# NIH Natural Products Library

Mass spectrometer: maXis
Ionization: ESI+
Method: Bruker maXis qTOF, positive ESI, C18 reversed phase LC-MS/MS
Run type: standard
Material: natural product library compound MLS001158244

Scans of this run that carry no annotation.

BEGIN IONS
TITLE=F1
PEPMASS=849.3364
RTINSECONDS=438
158.961 13
188.965 14
251.115 17
259.203 17
282.122 12
313.842 21
333.276 12
336.222 19
338.203 18
345.904 12
378.822 14
410.790 11
414.862 12
418.164 11
463.198 12
478.211 13
537.391 100
537.441 16
538.397 52
539.396 31
617.804 13
708.373 13
END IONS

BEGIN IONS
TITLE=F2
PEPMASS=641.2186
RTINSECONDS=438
121.011 73
123.119 47
137.007 41
158.964 45
184.894 64
206.117 57
212.234 41
255.235 47
277.116 41
283.263 100
301.205 45
344.122 41
373.296 45
382.862 41
461.358 42
502.025 50
606.396 59
606.886 45
607.417 61
607.866 47
638.354 51
639.403 50
END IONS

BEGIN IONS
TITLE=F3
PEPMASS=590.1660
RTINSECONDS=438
114.061 53
115.023 50
132.083 51
172.122 55
188.107 46
217.124 49
234.151 48
236.122 63
244.128 100
252.869 48
253.154 60
262.150 53
265.200 48
354.219 48
388.255 51
419.223 64
478.224 47
479.239 76
528.318 51
530.344 83
532.339 47
588.350 52
END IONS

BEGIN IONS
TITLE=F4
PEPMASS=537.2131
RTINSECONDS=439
129.987 86
165.059 47
170.911 52
184.887 100
185.885 54
190.118 46
198.863 52
230.161 64
235.989 67
242.996 49
253.019 46
288.150 49
347.181 59
361.219 53
365.186 62
446.039 48
457.351 90
488.307 52
497.205 47
533.448 57
535.318 51
535.350 61
END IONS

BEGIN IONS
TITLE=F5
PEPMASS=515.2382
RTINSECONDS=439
116.024 25
121.064 27
143.014 100
149.055 28
151.035 23
155.071 23
167.067 33
174.124 25
181.036 30
193.043 23
195.067 43
199.197 24
201.008 27
211.057 32
230.071 28
283.272 24
304.157 36
344.209 26
371.175 24
471.266 23
490.354 30
499.329 26
END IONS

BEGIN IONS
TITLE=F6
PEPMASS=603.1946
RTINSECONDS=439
151.939 61
166.088 61
193.082 56
198.075 55
223.152 60
233.151 52
233.896 60
247.046 60
270.152 60
291.130 55
305.053 61
313.189 60
333.144 59
335.196 55
392.240 83
419.221 52
435.219 56
443.316 57
485.422 54
489.566 65
522.385 100
543.387 67
END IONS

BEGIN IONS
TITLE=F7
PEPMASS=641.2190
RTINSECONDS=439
101.118 54
117.092 53
121.009 66
131.140 54
137.012 54
153.001 61
163.112 62
275.117 66
279.715 54
283.260 100
284.266 64
311.286 62
365.803 58
398.378 61
428.243 58
505.427 62
537.386 53
606.387 92
609.356 70
621.423 53
625.045 54
626.549 66
END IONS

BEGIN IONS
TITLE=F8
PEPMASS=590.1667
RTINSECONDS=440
129.072 38
135.117 42
159.117 43
161.094 44
195.101 41
205.123 52
214.115 44
216.135 38
234.140 100
244.211 44
260.126 68
263.139 52
279.143 53
296.147 58
297.155 40
322.163 44
371.162 38
420.086 40
470.312 44
483.577 50
529.337 56
588.358 64
END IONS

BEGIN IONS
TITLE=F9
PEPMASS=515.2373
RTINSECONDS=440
106.991 54
115.020 43
124.991 41
137.065 48
137.105 39
143.015 72
151.046 57
161.031 43
166.057 41
172.129 63
194.054 44
211.066 36
220.140 38
237.104 47
261.077 42
281.059 44
342.248 38
344.183 39
381.281 37
385.209 54
513.313 47
513.383 100
END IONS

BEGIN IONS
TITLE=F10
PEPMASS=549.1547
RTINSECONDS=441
134.064 30
149.097 27
171.112 34
173.099 37
190.134 27
207.064 36
225.069 39
234.142 32
265.061 44
298.341 27
345.225 33
377.191 56
391.854 31
392.249 28
419.184 32
437.205 82
439.226 30
489.321 100
500.700 32
530.295 28
547.198 46
547.351 36
END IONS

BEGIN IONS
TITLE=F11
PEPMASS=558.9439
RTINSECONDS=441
125.040 65
132.103 76
134.099 64
142.937 65
158.074 71
162.941 93
166.093 75
200.870 85
243.121 93
250.175 73
266.953 71
267.118 82
283.181 67
286.025 100
287.178 67
309.176 73
333.144 85
391.276 80
404.896 64
421.253 76
534.598 80
540.690 69
END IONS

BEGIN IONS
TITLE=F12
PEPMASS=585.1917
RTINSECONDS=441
117.073 33
143.133 36
152.084 42
154.064 35
206.139 35
215.078 36
247.021 34
277.119 34
278.133 36
289.726 48
296.785 38
305.165 34
309.118 44
317.178 55
318.191 62
421.253 100
422.258 43
423.262 34
466.298 37
503.375 35
555.296 39
583.327 38
END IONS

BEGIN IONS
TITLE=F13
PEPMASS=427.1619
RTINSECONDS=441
207.172 81
237.738 100
273.236 100
301.674 40
311.287 81
334.046 65
334.155 58
345.218 71
366.420 83
371.167 81
376.412 46
414.877 96
420.800 35
END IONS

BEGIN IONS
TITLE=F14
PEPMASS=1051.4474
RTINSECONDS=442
537.393 100
538.396 43
539.395 11
540.398 4
END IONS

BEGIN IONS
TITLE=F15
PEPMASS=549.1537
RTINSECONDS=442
121.098 36
123.083 30
179.068 30
189.124 34
190.120 30
202.074 49
207.065 60
220.158 31
225.072 31
248.068 33
262.140 36
294.172 31
306.189 47
323.342 41
377.197 58
437.212 100
438.215 47
463.296 30
486.951 36
489.305 44
490.317 42
491.313 34
END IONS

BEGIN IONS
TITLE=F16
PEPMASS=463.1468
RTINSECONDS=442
105.063 39
134.055 41
145.069 48
145.134 12
179.058 42
197.125 34
214.120 41
214.939 38
239.055 34
273.198 31
279.117 41
333.164 27
341.726 19
344.805 34
349.188 46
351.168 100
352.181 35
377.190 39
397.189 47
427.882 32
461.277 19
461.323 34
END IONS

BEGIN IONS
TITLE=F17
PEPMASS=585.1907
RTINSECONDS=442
107.051 40
129.077 41
133.057 40
153.051 53
163.145 43
184.113 46
201.153 47
206.123 42
218.202 48
259.030 46
272.189 44
293.171 56
317.084 41
317.185 60
326.959 42
413.254 49
421.258 100
422.255 62
473.268 49
517.401 50
528.328 46
582.365 52
END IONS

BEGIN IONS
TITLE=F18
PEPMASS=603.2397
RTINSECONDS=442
128.063 28
145.067 29
200.132 39
221.084 29
228.138 100
229.142 30
246.153 54
247.135 39
256.135 40
274.143 80
292.153 62
293.153 47
347.282 29
367.249 29
370.202 29
482.325 40
483.331 39
490.236 39
491.296 30
537.404 33
542.343 58
543.354 50
END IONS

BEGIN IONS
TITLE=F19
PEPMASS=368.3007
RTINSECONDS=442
123.116 62
142.934 79
190.976 83
206.057 53
212.930 77
217.823 45
314.943 53
324.316 100
325.166 77
326.139 55
350.770 68
364.990 42
END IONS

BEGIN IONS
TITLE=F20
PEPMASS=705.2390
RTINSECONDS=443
173.058 85
184.889 89
207.130 66
244.035 71
261.045 69
280.143 71
283.025 73
287.044 100
299.115 73
308.324 82
373.150 71
382.987 63
383.279 66
388.240 65
393.260 63
471.217 66
537.411 66
541.817 65
547.405 65
568.389 68
605.509 68
647.402 66
END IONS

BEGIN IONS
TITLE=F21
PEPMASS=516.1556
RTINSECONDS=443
97.026 15
119.051 15
121.106 13
131.083 13
147.117 16
174.125 19
175.114 27
193.122 14
202.124 54
220.132 17
221.128 16
230.119 52
248.128 100
249.131 30
261.109 13
266.137 22
288.121 15
344.181 40
404.207 35
456.309 71
457.310 30
460.252 23
END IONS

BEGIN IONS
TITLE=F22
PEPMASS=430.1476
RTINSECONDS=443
146.075 20
162.985 35
182.938 25
219.070 24
253.797 20
262.107 42
285.885 24
301.019 19
311.155 15
311.281 49
312.293 26
313.293 34
318.165 100
319.166 65
322.115 19
338.947 21
374.224 16
388.264 25
389.205 32
421.472 21
427.343 26
428.330 86
END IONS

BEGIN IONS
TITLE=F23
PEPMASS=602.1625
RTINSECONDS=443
183.116 25
187.079 26
200.146 31
201.128 29
216.095 19
228.138 43
229.120 18
229.144 18
246.149 96
256.128 29
274.141 100
292.154 91
330.210 20
348.216 25
370.203 26
427.269 20
430.217 32
482.311 21
483.325 27
490.236 28
537.386 25
542.339 46
END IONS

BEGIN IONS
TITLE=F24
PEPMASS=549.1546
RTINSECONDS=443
137.064 35
149.101 53
161.056 36
190.127 30
225.077 67
235.133 34
265.068 42
276.159 71
278.145 30
293.170 32
322.164 49
325.090 67
373.150 31
377.195 74
434.333 31
437.216 100
438.212 32
485.293 32
489.315 41
490.327 51
546.365 57
547.344 31
END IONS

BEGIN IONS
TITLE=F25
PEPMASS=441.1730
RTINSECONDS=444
97.061 14
99.054 16
107.049 17
109.065 66
125.056 33
135.051 22
137.059 13
153.053 33
163.119 21
168.096 16
173.134 12
181.049 100
182.048 13
191.180 11
199.078 13
205.113 16
229.197 12
311.295 11
321.227 12
352.678 22
360.752 12
368.203 13
END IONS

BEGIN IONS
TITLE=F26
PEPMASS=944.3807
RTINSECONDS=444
240.044 3
248.119 5
318.171 13
337.863 3
338.013 3
381.264 3
428.480 3
429.040 3
430.158 3
430.291 100
431.293 44
432.298 7
432.362 3
435.266 5
436.272 3
466.472 4
485.277 3
516.329 3
517.329 5
537.394 69
538.397 21
539.404 11
END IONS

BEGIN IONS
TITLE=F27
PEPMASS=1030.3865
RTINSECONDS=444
202.130 3
243.937 4
248.127 15
266.136 5
344.177 5
404.206 4
405.212 4
456.303 10
457.310 5
516.330 100
517.334 26
518.340 5
519.291 4
534.295 4
END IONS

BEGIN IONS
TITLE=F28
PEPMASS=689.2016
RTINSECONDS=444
150.091 53
172.096 58
217.113 53
227.142 53
305.239 61
318.165 100
336.179 66
361.294 56
373.160 53
435.283 96
452.272 63
456.240 94
496.742 72
513.340 77
516.243 53
537.398 83
569.356 66
607.460 63
608.432 84
628.378 61
629.414 94
630.411 58
END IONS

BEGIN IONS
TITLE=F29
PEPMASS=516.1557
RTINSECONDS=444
115.022 16
119.051 17
129.069 14
143.015 32
147.115 24
174.127 33
175.113 62
176.113 18
202.121 91
203.123 30
220.130 40
248.128 100
249.129 34
266.138 45
267.143 21
317.174 22
344.181 52
345.182 20
400.249 20
404.204 53
456.307 89
457.308 24
END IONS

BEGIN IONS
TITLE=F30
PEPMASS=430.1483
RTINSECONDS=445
149.062 23
158.957 11
178.119 14
179.079 15
195.063 8
205.101 13
210.096 10
262.104 11
263.107 9
303.936 17
305.708 8
311.306 16
317.878 8
318.164 100
319.171 45
321.123 8
374.224 20
387.232 15
427.333 29
427.454 14
427.898 11
428.342 31
END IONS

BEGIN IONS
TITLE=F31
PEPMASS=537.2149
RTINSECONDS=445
136.021 78
137.135 100
142.931 78
205.112 70
208.165 72
220.126 63
222.109 77
223.166 67
252.875 65
254.835 67
268.044 62
286.963 63
293.125 58
297.290 58
314.181 67
318.164 68
346.763 70
369.207 67
423.222 63
513.862 67
528.172 70
533.464 65
END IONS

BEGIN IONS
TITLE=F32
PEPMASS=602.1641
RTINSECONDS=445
145.065 48
150.127 44
173.059 30
173.131 30
200.142 56
201.126 30
219.136 37
228.137 84
246.145 81
247.137 36
248.137 31
274.141 78
275.147 38
292.151 76
293.154 33
348.212 33
370.204 40
430.217 38
482.319 32
490.236 44
542.344 100
543.349 42
END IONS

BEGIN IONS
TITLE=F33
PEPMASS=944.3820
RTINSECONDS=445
197.117 3
226.957 3
318.168 7
319.173 4
430.291 100
430.518 4
431.296 45
432.296 5
435.275 6
516.335 3
537.394 65
538.392 20
539.389 8
540.387 3
END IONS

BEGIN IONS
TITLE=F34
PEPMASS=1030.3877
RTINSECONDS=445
121.102 4
205.814 5
243.842 4
248.021 5
248.123 6
266.134 6
267.144 6
291.064 5
301.221 5
344.181 5
404.194 6
404.249 5
405.216 5
456.305 15
471.143 4
485.307 6
516.328 100
517.331 54
518.334 7
521.300 5
537.378 5
537.443 4
END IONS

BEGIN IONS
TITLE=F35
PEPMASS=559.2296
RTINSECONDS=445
100.110 25
136.121 29
156.010 36
174.995 25
177.108 25
189.987 21
199.184 30
200.028 27
200.076 27
232.172 22
258.258 26
267.136 21
277.186 29
301.210 100
302.209 29
414.242 23
446.230 23
474.350 31
476.350 27
479.269 23
489.801 28
557.389 26
END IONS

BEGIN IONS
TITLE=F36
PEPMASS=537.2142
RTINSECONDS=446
139.042 39
145.019 40
149.066 55
220.093 39
276.132 47
280.249 47
284.933 46
294.127 40
305.158 40
331.170 42
369.210 97
370.210 61
377.212 55
423.195 56
425.168 42
440.204 42
479.918 44
481.000 44
494.436 40
507.152 46
514.529 42
535.320 100
END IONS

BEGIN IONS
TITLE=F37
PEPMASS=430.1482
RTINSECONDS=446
108.089 24
109.064 21
140.116 14
167.072 23
210.988 18
225.879 15
262.110 19
263.094 19
266.751 12
267.229 18
270.768 17
283.254 20
290.161 19
302.210 14
311.288 23
318.163 100
319.169 33
320.171 13
334.301 11
374.219 13
374.276 16
428.341 37
END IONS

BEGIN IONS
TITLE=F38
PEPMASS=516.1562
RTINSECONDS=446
104.996 28
115.020 36
121.061 20
143.017 72
147.043 16
157.102 15
174.128 24
175.113 39
202.123 67
203.122 20
220.131 29
230.120 16
248.126 100
249.127 22
266.137 58
288.117 22
317.169 25
344.178 55
404.205 54
456.304 53
457.308 29
461.266 15
END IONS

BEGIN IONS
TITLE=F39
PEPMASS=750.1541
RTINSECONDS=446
331.149 6
333.066 4
401.204 4
487.185 4
693.343 18
694.349 9
695.339 5
696.347 10
709.377 100
710.380 46
711.379 52
712.372 15
713.378 5
END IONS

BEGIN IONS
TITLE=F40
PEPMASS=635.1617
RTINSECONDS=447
159.082 14
205.085 19
233.073 16
251.091 30
269.101 14
283.249 15
351.114 14
403.199 37
408.155 25
460.261 23
463.228 55
515.340 21
520.282 15
521.294 18
523.258 16
524.247 15
572.393 24
575.354 100
576.360 33
577.356 21
632.406 68
633.414 40
END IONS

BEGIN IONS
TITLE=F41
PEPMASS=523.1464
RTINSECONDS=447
108.079 48
139.927 42
162.926 68
173.078 48
177.084 47
184.888 96
193.077 49
194.093 45
207.066 64
220.093 55
225.077 100
244.093 49
259.007 40
263.873 42
279.120 49
301.190 48
420.295 58
468.243 57
489.289 46
489.734 53
520.372 47
521.312 82
END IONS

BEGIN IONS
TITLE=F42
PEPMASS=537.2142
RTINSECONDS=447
135.115 29
139.838 28
144.076 31
164.063 29
165.062 33
197.019 35
197.077 28
231.962 28
248.134 30
255.928 28
269.045 35
363.178 33
365.180 31
369.203 63
371.202 34
423.195 100
462.092 28
479.295 33
483.986 29
495.163 29
535.433 37
537.221 30
END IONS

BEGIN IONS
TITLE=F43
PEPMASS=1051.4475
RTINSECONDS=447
537.393 100
538.396 32
539.395 11
END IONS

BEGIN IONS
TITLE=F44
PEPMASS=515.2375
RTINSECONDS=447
104.999 11
107.847 11
115.020 31
133.029 12
133.048 17
143.017 100
144.891 10
161.029 23
174.127 11
177.145 12
202.121 19
209.108 11
220.135 18
248.127 11
249.132 10
266.144 13
344.177 10
402.246 14
404.194 24
475.199 12
506.386 12
513.372 17
END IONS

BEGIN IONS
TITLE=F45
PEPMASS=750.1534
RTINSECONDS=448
331.147 3
333.071 5
387.205 7
471.131 3
505.204 3
521.223 4
537.385 3
631.430 4
632.419 4
653.311 8
677.345 3
693.348 24
694.354 7
695.344 10
696.345 4
709.376 100
710.382 62
711.377 68
712.380 21
713.380 6
748.526 3
END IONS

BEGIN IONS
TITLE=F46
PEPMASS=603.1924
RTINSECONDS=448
123.957 32
139.119 39
173.068 27
274.144 50
279.200 41
292.151 42
301.199 27
307.200 36
316.134 27
325.204 42
326.219 37
327.038 27
334.132 38
362.195 43
386.277 26
409.274 58
490.228 34
491.258 73
492.284 36
521.396 29
537.389 100
543.372 63
END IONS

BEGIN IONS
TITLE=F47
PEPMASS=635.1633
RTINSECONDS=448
107.967 67
157.964 41
177.084 59
201.085 38
226.958 46
236.146 37
237.187 41
251.091 65
269.095 38
281.717 43
312.292 43
339.166 37
348.133 39
351.265 44
460.269 38
463.224 45
547.693 37
575.355 89
576.397 84
632.404 100
632.440 76
633.425 83
END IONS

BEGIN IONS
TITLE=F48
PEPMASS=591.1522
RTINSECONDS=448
111.041 28
135.117 27
161.099 31
184.883 27
187.079 31
191.009 28
218.131 32
235.132 100
263.126 44
264.141 36
281.134 60
306.168 26
309.305 26
311.294 33
367.263 32
377.321 31
430.281 29
531.330 58
555.339 45
589.398 46
589.435 72
589.485 33
END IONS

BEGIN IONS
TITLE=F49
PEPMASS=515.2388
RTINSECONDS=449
104.999 9
114.883 10
115.021 56
116.020 10
119.017 12
142.969 10
143.017 100
144.018 10
145.011 16
149.020 10
149.059 11
161.028 16
184.886 10
184.921 11
211.064 12
329.227 9
338.061 13
344.186 17
401.185 10
440.351 9
458.323 10
473.308 10
END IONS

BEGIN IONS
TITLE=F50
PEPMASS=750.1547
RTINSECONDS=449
122.991 3
315.053 5
333.066 6
387.210 8
401.189 3
447.143 3
521.216 6
631.424 4
632.416 4
653.315 3
654.320 5
693.342 17
694.348 7
695.355 11
709.378 100
710.384 54
710.457 4
711.377 59
712.377 16
END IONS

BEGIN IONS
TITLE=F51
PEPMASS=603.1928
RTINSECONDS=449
125.101 22
125.136 25
137.101 22
139.125 26
150.843 21
158.964 21
178.124 23
223.141 100
269.152 22
274.152 22
289.196 22
301.215 24
325.208 23
386.230 25
390.205 22
409.260 35
431.238 35
492.245 22
537.389 68
538.392 22
543.379 81
544.378 29
END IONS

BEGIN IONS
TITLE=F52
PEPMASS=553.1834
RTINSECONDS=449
95.046 42
111.041 42
161.137 49
162.939 44
174.099 48
175.111 100
180.181 42
193.066 62
211.024 42
216.136 64
217.121 88
220.102 65
252.255 42
268.970 48
304.149 53
322.154 42
332.216 61
350.233 42
378.220 92
550.626 42
551.373 48
551.637 44
END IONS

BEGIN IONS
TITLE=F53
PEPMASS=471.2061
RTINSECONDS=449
128.147 45
163.106 51
172.113 100
254.212 54
286.033 61
301.118 49
327.182 59
362.174 35
375.213 53
386.066 20
430.282 46
445.340 31
446.353 58
453.229 36
468.999 26
469.318 49
END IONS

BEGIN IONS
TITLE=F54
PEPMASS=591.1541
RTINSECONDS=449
116.106 63
135.083 60
165.057 63
184.113 74
216.910 61
235.125 80
235.220 70
247.169 63
255.159 64
263.129 100
281.142 67
282.145 60
332.358 67
350.152 80
362.193 74
420.210 71
479.210 76
503.306 64
531.333 90
576.609 63
589.352 73
589.413 100
END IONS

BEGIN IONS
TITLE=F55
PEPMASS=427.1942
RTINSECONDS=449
158.977 100
169.096 86
211.168 61
290.680 73
306.217 27
311.290 55
311.787 21
312.015 45
312.845 32
383.154 39
386.180 64
388.824 82
408.743 86
412.251 48
421.811 20
422.747 34
425.311 25
END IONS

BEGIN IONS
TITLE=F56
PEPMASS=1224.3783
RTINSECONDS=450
240.959 11
242.955 7
352.685 3
409.148 14
410.146 4
411.140 7
412.143 8
484.403 3
577.334 100
577.426 4
577.482 4
578.337 44
578.666 3
579.331 50
580.329 20
581.322 6
709.384 20
709.571 3
710.377 17
711.376 13
712.369 6
752.444 5
END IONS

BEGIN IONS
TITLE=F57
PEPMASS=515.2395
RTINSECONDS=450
105.001 29
107.000 11
115.019 34
115.056 11
117.015 10
120.018 11
133.029 18
138.979 10
143.017 100
144.015 18
144.052 13
145.015 23
151.039 10
161.025 17
209.111 11
219.056 12
267.071 11
356.396 10
376.043 14
399.235 10
399.832 9
503.075 9
END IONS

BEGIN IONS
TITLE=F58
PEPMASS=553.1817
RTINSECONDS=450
98.058 53
133.094 45
152.102 50
173.123 54
175.113 82
175.151 64
177.090 46
179.066 50
185.889 55
186.090 53
192.061 65
197.081 49
264.155 50
304.158 47
322.173 72
323.174 43
337.153 46
378.223 48
427.134 45
550.650 53
551.383 78
551.639 100
END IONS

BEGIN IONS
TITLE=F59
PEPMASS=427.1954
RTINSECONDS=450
107.971 63
128.962 62
192.028 100
215.179 13
215.763 98
216.984 71
299.718 52
366.190 40
368.670 81
378.243 52
380.813 54
425.318 87
END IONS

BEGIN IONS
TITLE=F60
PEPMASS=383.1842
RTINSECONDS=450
100.998 79
149.901 56
173.902 79
184.888 67
231.860 10
233.998 42
285.162 88
310.127 100
336.106 42
341.249 44
354.120 92
368.276 56
END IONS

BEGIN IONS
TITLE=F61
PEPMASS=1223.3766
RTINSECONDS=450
240.958 15
409.146 12
410.144 6
411.141 11
538.402 3
577.333 100
578.336 32
579.333 45
580.330 15
581.339 4
709.375 39
710.382 12
711.380 11
712.382 5
END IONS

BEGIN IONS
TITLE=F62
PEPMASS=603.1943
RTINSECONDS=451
148.084 38
161.057 32
177.139 30
193.130 36
212.089 30
223.143 98
269.154 31
274.143 43
292.166 40
299.185 31
303.205 33
326.199 56
335.264 40
409.263 38
521.394 36
537.400 100
537.458 31
538.410 76
543.380 66
544.378 54
545.387 40
601.463 33
END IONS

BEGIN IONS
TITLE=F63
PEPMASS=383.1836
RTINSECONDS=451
146.998 100
147.114 100
149.144 64
169.158 9
195.096 59
196.974 66
204.082 54
286.222 52
322.723 41
339.116 70
379.102 45
END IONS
